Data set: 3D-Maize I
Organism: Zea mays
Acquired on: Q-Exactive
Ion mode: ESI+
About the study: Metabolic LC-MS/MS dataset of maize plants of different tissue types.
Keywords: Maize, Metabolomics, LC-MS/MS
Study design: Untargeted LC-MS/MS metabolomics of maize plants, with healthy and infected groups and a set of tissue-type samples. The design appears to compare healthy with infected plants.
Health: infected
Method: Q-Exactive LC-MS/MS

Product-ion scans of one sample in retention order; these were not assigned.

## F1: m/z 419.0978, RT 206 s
s [over 20%]: [284.0678,299.0549,312.0677,329.0716,330.0732,331.0803,419.0966]
m [5 to 20%]: [81.0713,177.0565,196.0636,202.1103,224.0553,255.0695,256.0731,285.0758,300.0634,311.0581,313.0703,315.0520,332.0907]
w [up to 5%]: [85.0297,95.0868,107.0870,123.1177,127.0402,135.1183,287.0568,316.0596]

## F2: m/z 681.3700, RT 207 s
s [over 20%]: [447.2928,519.3168,609.3453,681.3691]
m [5 to 20%]: [520.3301,610.3607]
w [up to 5%]: [85.0295,151.0405,161.0632,185.0572,207.0681,410.7722,471.8307,637.8397,654.8350]

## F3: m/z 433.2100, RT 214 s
s [over 20%]: [155.0703,173.0810,433.2096]
m [5 to 20%]: [83.0506,111.0444,123.1184,127.0411,129.0563,156.0759,166.0522,202.1099,217.1070,273.1504,331.0800,389.1811]
w [up to 5%]: [81.0708,85.0296,95.0865,97.0298,99.0452,101.0614,127.0766,143.0954,145.0509,196.0633,209.1555,219.1398,237.1504]

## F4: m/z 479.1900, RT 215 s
s [over 20%]: [127.0391,209.0840,213.1275,231.1379,232.1413]
m [5 to 20%]: [81.0711,85.0290,95.0868,97.0299,105.0194,109.0302,119.0867,131.0874,133.0654,149.0615,157.1033,177.0566,181.0875,185.1355,214.1339,231.1169,233.1557,461.1859]
w [up to 5%]: [89.0610,107.0504,109.1024,215.1463,447.3507]

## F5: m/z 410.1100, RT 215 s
s [over 20%]: [131.0721,169.0473,185.0448,337.2106,379.0881]
m [5 to 20%]: [81.0710,86.0977,95.0117,95.0866,96.0197,113.0220,114.0301,123.1181,125.0973,127.0389,128.0456,143.0954,145.0520,147.0453,147.1196,157.0496,158.0559,177.0566,202.1096,231.0502,231.1417,365.0868,380.0965]

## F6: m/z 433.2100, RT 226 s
s [over 20%]: [155.0703,173.0811,433.2073]
m [5 to 20%]: [83.0506,111.0445,123.1186,129.0562,156.0739,217.1071,389.1825]
w [up to 5%]: [81.0710,85.0297,87.0454,89.0609,95.0871,99.0450,101.0613,109.0298,113.0609,127.0406,127.0764,143.0956,145.0511,166.0513,177.0567,196.0626,199.0998,202.1091]

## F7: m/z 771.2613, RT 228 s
s [over 20%]: [205.0471,771.2614]
m [5 to 20%]: [175.0393,184.0762,204.0418,206.0542,429.1596]
w [up to 5%]: [132.9480,137.9700,147.0455,177.0560,232.0733,407.7144,427.7092]

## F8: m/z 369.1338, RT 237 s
s [over 20%]: [123.1185,132.0584,147.0439,177.0546,202.1103,207.0649,337.1067,338.1121]
m [5 to 20%]: [81.0712,91.0553,93.0711,103.0555,119.0504,121.0662,131.0505,143.0960,149.0617,160.0529,161.0611,167.0714,175.0406,179.0718,181.0518,192.0802,369.1380]
w [up to 5%]: [84.0821,208.0720,309.1151]

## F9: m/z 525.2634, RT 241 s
s [over 20%]: [147.0440,181.0494,207.0653,277.2211,284.0682,299.0548,329.1080,331.0810]
m [5 to 20%]: [119.0509,133.1026,137.0968,148.0494,175.1493,179.0701,259.2100,312.0657,329.0699,330.0766,333.1393,361.1365]
w [up to 5%]: [95.0869,121.1022,151.0402,208.0711,301.1100,315.0524,330.1120,332.0870]

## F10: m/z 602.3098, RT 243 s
s [over 20%]: [170.0999,272.1184,455.2569,456.2614]
m [5 to 20%]: [81.0712,95.0867,171.1059,273.1300,277.2216,335.2077,352.2300,353.2401,457.2666]
w [up to 5%]: [79.0556,111.0818,116.0179,147.0457,165.1297,209.1562,216.0587,232.0732,242.1237,272.0923,334.2225,370.2449,409.2558,527.2880,602.3148]

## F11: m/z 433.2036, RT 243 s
s [over 20%]: [155.0702,173.0810,433.2073]
m [5 to 20%]: [83.0506,97.1018,111.0458,123.1185,125.0977,127.0772,156.0738,189.1149,202.1099,217.1077,227.1314,245.1424,389.1889,415.2416]
w [up to 5%]: [81.0711,83.0867,87.0453,129.0561,133.0664,143.0953,166.0516,228.8624,345.1565,392.2888,398.2297]

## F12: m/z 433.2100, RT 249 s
s [over 20%]: [155.0703,173.0809,433.2067]
m [5 to 20%]: [83.0506,111.0445,156.0759,217.1070,389.1805]
w [up to 5%]: [81.0711,87.0454,100.9151,101.0612,107.0863,111.0820,113.0611,123.1180,127.0764,129.0558,145.0504,166.0514,174.0869,202.1102,203.8352,218.1119,222.2169,261.1360,302.3567]
